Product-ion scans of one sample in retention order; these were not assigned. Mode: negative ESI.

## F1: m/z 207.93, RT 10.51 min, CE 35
mz,intensity
181.15,5
180.33,4
163.88,95
163.19,22
161.85,7
147.82,2
145.98,100
117.91,4

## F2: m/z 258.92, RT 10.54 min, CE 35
mz,intensity
241.12,2
214.90,5
213.02,4
190.92,100

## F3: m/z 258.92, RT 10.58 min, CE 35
mz,intensity
240.97,3
231.08,2
214.74,2
213.12,8
190.90,100

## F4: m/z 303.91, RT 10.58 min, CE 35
mz,intensity
286.05,3
259.90,5
259.02,3
258.14,10
257.09,9
235.89,100
215.96,2

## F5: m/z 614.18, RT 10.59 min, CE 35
mz,intensity
595.72,33
586.90,44
567.78,38
546.83,33
545.97,100
508.27,55
217.96,25

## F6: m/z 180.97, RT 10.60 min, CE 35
mz,intensity
136.87,44
112.94,100

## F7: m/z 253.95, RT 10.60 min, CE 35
mz,intensity
236.10,39
225.17,3
217.97,13
215.63,4
209.94,9
208.12,100
207.11,26
165.76,5
112.04,2

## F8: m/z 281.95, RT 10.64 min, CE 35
mz,intensity
253.98,2
236.02,100

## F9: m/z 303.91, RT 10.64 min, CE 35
mz,intensity
258.00,9
257.09,8
235.97,100

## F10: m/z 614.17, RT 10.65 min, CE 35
mz,intensity
595.92,61
581.04,24
568.59,13
567.85,84
551.05,4
546.03,100
325.31,37

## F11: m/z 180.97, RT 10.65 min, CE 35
mz,intensity
163.13,2
136.96,46
112.96,100

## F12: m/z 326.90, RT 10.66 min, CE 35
mz,intensity
309.46,3
298.88,3
296.73,7
288.79,3
282.90,25
281.25,8
280.09,5
258.92,36
242.89,11
242.04,3
234.93,3
233.77,2
215.23,5
204.98,9
197.07,3
190.87,100
186.30,2
180.63,7
146.73,7
136.98,4
113.14,4

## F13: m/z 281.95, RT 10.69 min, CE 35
mz,intensity
263.78,4
235.91,100

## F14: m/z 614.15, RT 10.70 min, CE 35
mz,intensity
596.76,19
595.90,49
569.69,25
567.59,23
549.80,6
467.82,100
451.58,24

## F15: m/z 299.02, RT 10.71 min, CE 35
mz,intensity
281.23,2
253.03,100
230.93,5
207.07,2

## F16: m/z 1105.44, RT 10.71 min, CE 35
mz,intensity
1073.75,100
1005.47,38
892.50,96

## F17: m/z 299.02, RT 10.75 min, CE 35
mz,intensity
280.99,3
254.85,2
253.11,100

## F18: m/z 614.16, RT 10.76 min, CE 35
mz,intensity
568.79,28
567.52,100
542.00,15
468.23,44

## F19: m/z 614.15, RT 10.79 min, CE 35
mz,intensity
596.70,10
570.92,100
547.06,17
542.82,19
528.22,41
483.77,13
436.84,86

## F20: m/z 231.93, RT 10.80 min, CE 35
mz,intensity
187.93,100
185.93,3
144.04,2

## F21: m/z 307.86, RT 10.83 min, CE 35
mz,intensity
290.00,3
289.12,2
263.87,100
261.85,4
261.00,6
219.80,4
217.93,7
215.87,13
111.22,3

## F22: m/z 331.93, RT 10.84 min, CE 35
mz,intensity
323.05,8
314.20,10
311.99,2
309.47,2
302.09,3
286.02,100
284.80,3
239.92,21
237.87,4

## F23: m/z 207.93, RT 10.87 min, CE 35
mz,intensity
163.75,100
161.73,2
145.88,82

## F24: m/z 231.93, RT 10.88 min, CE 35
mz,intensity
187.91,100
184.94,3
159.95,2
143.91,4

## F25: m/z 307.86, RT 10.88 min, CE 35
mz,intensity
290.02,5
289.11,5
263.90,100
262.05,7
260.88,6
240.07,3
217.80,3
215.96,17

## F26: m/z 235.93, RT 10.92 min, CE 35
mz,intensity
220.95,2
192.02,21
191.34,11
189.85,3
145.90,100

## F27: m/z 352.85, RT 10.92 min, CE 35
mz,intensity
343.94,2
334.80,3
317.11,2
308.82,19
306.97,18
264.96,29
262.88,100
220.72,8
191.05,5

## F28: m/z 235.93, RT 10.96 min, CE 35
mz,intensity
220.98,4
191.86,17
191.18,3
145.92,100

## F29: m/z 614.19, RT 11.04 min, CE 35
mz,intensity
605.78,100
599.86,76
595.67,44
593.13,56
569.68,14
567.60,85
559.85,10
546.63,22
467.88,76

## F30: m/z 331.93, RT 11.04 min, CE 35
mz,intensity
314.91,3
295.92,2
287.65,5
285.99,100
239.86,4
238.23,3
215.92,2
163.14,3

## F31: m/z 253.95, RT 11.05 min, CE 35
mz,intensity
236.01,31
217.87,52
215.91,3
209.14,3
208.09,100
207.16,33

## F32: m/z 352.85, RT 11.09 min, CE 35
mz,intensity
352.79,3
334.70,2
308.91,18
306.99,30
264.91,36
262.92,100
256.88,2
218.86,12
190.95,10
146.78,3

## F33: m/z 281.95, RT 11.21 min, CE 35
mz,intensity
264.07,4
235.92,100

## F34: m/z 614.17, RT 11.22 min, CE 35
mz,intensity
595.79,70
592.73,100
591.37,61
580.50,67
579.55,57
568.85,20
567.48,38
553.00,27
551.93,12
545.91,50
467.87,42

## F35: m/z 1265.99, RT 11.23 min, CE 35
mz,intensity
1106.03,100
1006.33,24

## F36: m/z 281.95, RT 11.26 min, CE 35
mz,intensity
263.88,3
253.58,3
245.89,3
235.88,100

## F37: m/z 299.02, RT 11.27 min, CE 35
mz,intensity
281.01,7
255.01,4
253.03,100

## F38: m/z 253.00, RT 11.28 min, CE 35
mz,intensity
234.83,3
208.88,2
207.09,100
162.96,4

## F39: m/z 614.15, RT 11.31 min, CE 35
mz,intensity
605.31,53
585.81,100
569.06,85
567.74,66
562.29,27

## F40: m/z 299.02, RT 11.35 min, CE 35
mz,intensity
281.21,4
254.93,7
253.06,100

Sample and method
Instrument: LTQ-FT (Thermo Fisher Scientific)
Sample: blank injection
Data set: LC-MS analysis of parsley
